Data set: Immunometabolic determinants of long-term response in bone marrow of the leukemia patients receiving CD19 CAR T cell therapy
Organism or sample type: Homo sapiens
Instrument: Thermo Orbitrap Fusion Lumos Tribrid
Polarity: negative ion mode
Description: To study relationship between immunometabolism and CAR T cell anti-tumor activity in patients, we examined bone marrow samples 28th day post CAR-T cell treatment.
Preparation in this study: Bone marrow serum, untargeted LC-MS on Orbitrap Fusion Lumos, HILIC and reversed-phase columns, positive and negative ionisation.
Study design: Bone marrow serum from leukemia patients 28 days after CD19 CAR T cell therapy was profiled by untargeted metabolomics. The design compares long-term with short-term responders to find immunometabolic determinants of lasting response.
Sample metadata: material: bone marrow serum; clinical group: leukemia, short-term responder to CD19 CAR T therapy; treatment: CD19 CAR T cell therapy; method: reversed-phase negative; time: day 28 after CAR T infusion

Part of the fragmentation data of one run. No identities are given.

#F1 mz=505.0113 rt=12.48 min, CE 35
mz | 380.9949 | 360.9884 | 340.9822 | 338.9867 | 316.9832 | 312.9901 | 310.9920 | 296.9961 | 292.9838 | 290.9857 | 276.9910 | 266.9853 | 248.9960 | 236.9952 | 220.9838 | 216.9890 | 204.9889 | 170.9872 | 146.9870 | 112.9850 | 92.9953 | 68.9953
Relative intensity | 21 | 37 | 100 | 6 | 5 | 7 | 7 | 6 | 7 | 32 | 5 | 7 | 6 | 7 | 6 | 9 | 8 | 6 | 6 | 8 | 6 | 5

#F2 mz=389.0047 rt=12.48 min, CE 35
mz | 328.9825 | 304.9819 | 264.9891 | 244.9833 | 236.9948 | 216.9883 | 214.9922 | 178.9921 | 173.0018 | 170.9866 | 161.0021 | 152.9960 | 142.9919 | 140.9960 | 128.9960 | 120.9900 | 116.9952 | 112.9849 | 108.9899 | 94.9945 | 92.9952 | 68.9953
Relative intensity | 52 | 40 | 42 | 78 | 41 | 100 | 45 | 51 | 37 | 56 | 66 | 54 | 36 | 40 | 39 | 69 | 35 | 37 | 33 | 37 | 84 | 46

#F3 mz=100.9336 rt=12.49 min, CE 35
mz | 100.9330 | 83.9303
Relative intensity | 100 | 64

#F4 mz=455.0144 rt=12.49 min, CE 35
mz | 351.0045 | 330.9984 | 310.9920 | 304.9828 | 290.9857 | 281.0014 | 262.9927 | 260.9955 | 254.9857 | 242.9863 | 240.9888 | 216.9890 | 204.9888 | 192.9886 | 170.9872 | 146.9870 | 128.9963 | 112.9851 | 108.9900 | 94.9944 | 92.9953 | 68.9953
Relative intensity | 9 | 35 | 53 | 15 | 100 | 9 | 9 | 8 | 10 | 11 | 18 | 9 | 13 | 16 | 10 | 9 | 9 | 11 | 9 | 9 | 11 | 10

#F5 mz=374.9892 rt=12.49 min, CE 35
mz | 314.9859 | 240.9891 | 228.9887 | 220.9832 | 204.9884 | 192.9885 | 180.9892 | 178.9928 | 161.0024 | 158.9867 | 154.9919 | 146.9867 | 142.9919 | 140.9955 | 130.9918 | 128.9962 | 120.9899 | 112.9849 | 108.9900 | 94.9944 | 92.9952 | 68.9953
Relative intensity | 14 | 13 | 16 | 15 | 30 | 14 | 11 | 100 | 14 | 34 | 34 | 52 | 22 | 10 | 29 | 24 | 14 | 30 | 20 | 12 | 98 | 26

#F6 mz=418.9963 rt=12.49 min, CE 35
mz | 314.9865 | 294.9798 | 290.9860 | 275.0102 | 266.9850 | 255.0042 | 248.9949 | 244.9834 | 234.9981 | 228.9884 | 216.9886 | 198.9980 | 192.9888 | 178.9923 | 170.9865 | 154.9918 | 146.9868 | 116.9953 | 112.9850 | 108.9900 | 94.9943 | 92.9953
Relative intensity | 41 | 71 | 27 | 29 | 100 | 45 | 32 | 28 | 41 | 96 | 36 | 25 | 27 | 36 | 26 | 51 | 29 | 24 | 29 | 28 | 24 | 27

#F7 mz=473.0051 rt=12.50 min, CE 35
mz | 368.9951 | 348.9886 | 328.9825 | 326.9864 | 324.9896 | 306.9806 | 298.9920 | 280.9835 | 278.9853 | 252.9895 | 242.9859 | 224.9962 | 214.9924 | 205.1588 | 204.9891 | 186.9983 | 170.9868 | 146.9868 | 128.9961 | 112.9851 | 92.9951 | 68.9953
Relative intensity | 15 | 43 | 100 | 6 | 9 | 7 | 9 | 8 | 19 | 8 | 8 | 8 | 7 | 10 | 10 | 8 | 7 | 7 | 9 | 10 | 11 | 9

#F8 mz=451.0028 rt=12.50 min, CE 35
mz | 346.9918 | 326.9861 | 306.9800 | 298.9922 | 287.0101 | 278.9850 | 267.0042 | 260.9951 | 256.9834 | 246.9978 | 240.9885 | 228.9883 | 204.9886 | 192.9887 | 190.9919 | 186.9981 | 170.9867 | 154.9918 | 146.9869 | 112.9850 | 108.9901 | 92.9952
Relative intensity | 26 | 47 | 100 | 30 | 29 | 70 | 30 | 36 | 22 | 27 | 80 | 26 | 30 | 22 | 25 | 23 | 27 | 25 | 26 | 29 | 24 | 36

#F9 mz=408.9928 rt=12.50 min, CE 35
mz | 328.9826 | 324.9886 | 304.9819 | 256.9831 | 254.9851 | 252.9889 | 245.0021 | 240.9889 | 221.0021 | 216.9884 | 204.9884 | 200.9959 | 190.9924 | 180.9889 | 168.9901 | 146.9875 | 116.9952 | 112.9851 | 108.9900 | 100.9331 | 92.9952 | 68.9953
Relative intensity | 17 | 17 | 100 | 28 | 17 | 25 | 20 | 16 | 20 | 16 | 16 | 16 | 17 | 19 | 20 | 17 | 21 | 19 | 22 | 27 | 29 | 28

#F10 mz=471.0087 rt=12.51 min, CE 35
mz | 326.9855 | 306.9802 | 278.9851 | 266.9858 | 248.9949 | 242.9858 | 240.9886 | 216.9883 | 214.9928 | 204.9885 | 192.9886 | 178.9926 | 170.9869 | 166.9923 | 154.9918 | 152.9961 | 146.9869 | 128.9963 | 120.9899 | 116.9952 | 112.9849 | 92.9952
Relative intensity | 70 | 96 | 96 | 49 | 46 | 55 | 84 | 52 | 44 | 100 | 48 | 61 | 67 | 42 | 47 | 44 | 46 | 44 | 46 | 47 | 64 | 72

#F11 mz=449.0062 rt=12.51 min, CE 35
mz | 305.0011 | 302.9854 | 284.9778 | 278.9848 | 276.9889 | 266.9854 | 264.9884 | 260.9944 | 256.9829 | 240.9882 | 238.9926 | 228.9882 | 218.9866 | 204.9884 | 190.9920 | 182.9864 | 170.9867 | 152.9960 | 146.9866 | 112.9849 | 108.9899 | 92.9951
Relative intensity | 42 | 49 | 46 | 84 | 40 | 41 | 56 | 45 | 100 | 80 | 43 | 89 | 45 | 48 | 41 | 51 | 63 | 49 | 42 | 50 | 40 | 82

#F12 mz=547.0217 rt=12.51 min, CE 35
mz | 423.0052 | 402.9989 | 382.9923 | 362.9857 | 343.0164 | 342.9797 | 334.9915 | 323.0106 | 317.0017 | 314.9855 | 303.0045 | 296.9947 | 290.9853 | 284.9953 | 282.9977 | 276.9885 | 264.9889 | 246.9989 | 240.9890 | 170.9865 | 146.9868 | 112.9849
Relative intensity | 24 | 37 | 73 | 70 | 33 | 100 | 65 | 53 | 33 | 98 | 41 | 49 | 30 | 25 | 31 | 26 | 27 | 26 | 30 | 26 | 27 | 40
